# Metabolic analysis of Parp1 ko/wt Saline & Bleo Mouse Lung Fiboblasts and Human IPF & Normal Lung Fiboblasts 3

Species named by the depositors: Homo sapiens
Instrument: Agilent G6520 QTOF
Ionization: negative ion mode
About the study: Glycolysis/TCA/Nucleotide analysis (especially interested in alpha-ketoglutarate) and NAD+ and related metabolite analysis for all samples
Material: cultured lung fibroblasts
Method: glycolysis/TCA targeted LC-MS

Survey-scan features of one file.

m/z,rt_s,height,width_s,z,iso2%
155.081,962,1.2e3,17,-,-
395.251,962,8.0e2,12,-,-
631.279,962,7.8e2,6,-,-
719.461,962,7.7e2,16,-,-
228.098,963,2.9e3,17,-,-
254.075,963,2.8e3,16,-,-
366.022,963,1.9e3,15,-,-
619.430,963,1.2e3,16,1,-
723.493,963,1.0e3,41,1,-
417.231,963,7.9e2,6,-,-
711.051,964,2.1e3,16,1,30
545.352,964,1.5e3,8,-,-
671.462,964,1.4e3,33,1,-
469.077,964,1.1e3,17,-,-
371.248,964,1.0e3,14,-,-
255.082,964,1.0e3,16,-,-
679.102,964,9.0e2,10,-,-
288.066,965,2.9e3,16,-,-
210.088,965,2.1e3,13,-,-
419.959,965,1.5e3,25,-,-
197.055,965,1.4e3,12,-,-
184.108,965,1.2e3,14,-,-
1018.135,965,1.1e3,13,1,55
375.189,965,9.9e2,7,-,-
160.006,966,1.8e3,14,-,-
343.212,966,1.4e3,12,-,-
1002.166,966,1.3e3,13,1,-
648.466,966,9.8e2,25,-,-
417.241,966,9.5e2,8,-,-
485.052,966,8.7e2,12,-,-
689.069,967,3.0e3,15,1,29
389.216,967,2.8e3,18,1,-
497.286,967,2.2e3,12,-,-
695.078,967,2.2e3,17,1,26
177.035,967,1.9e3,13,-,-
431.228,967,1.7e3,18,-,-
409.232,967,1.5e3,10,-,-
145.059,967,1.4e3,14,-,-
447.253,967,1.3e3,17,-,-
198.087,967,9.7e2,13,-,-
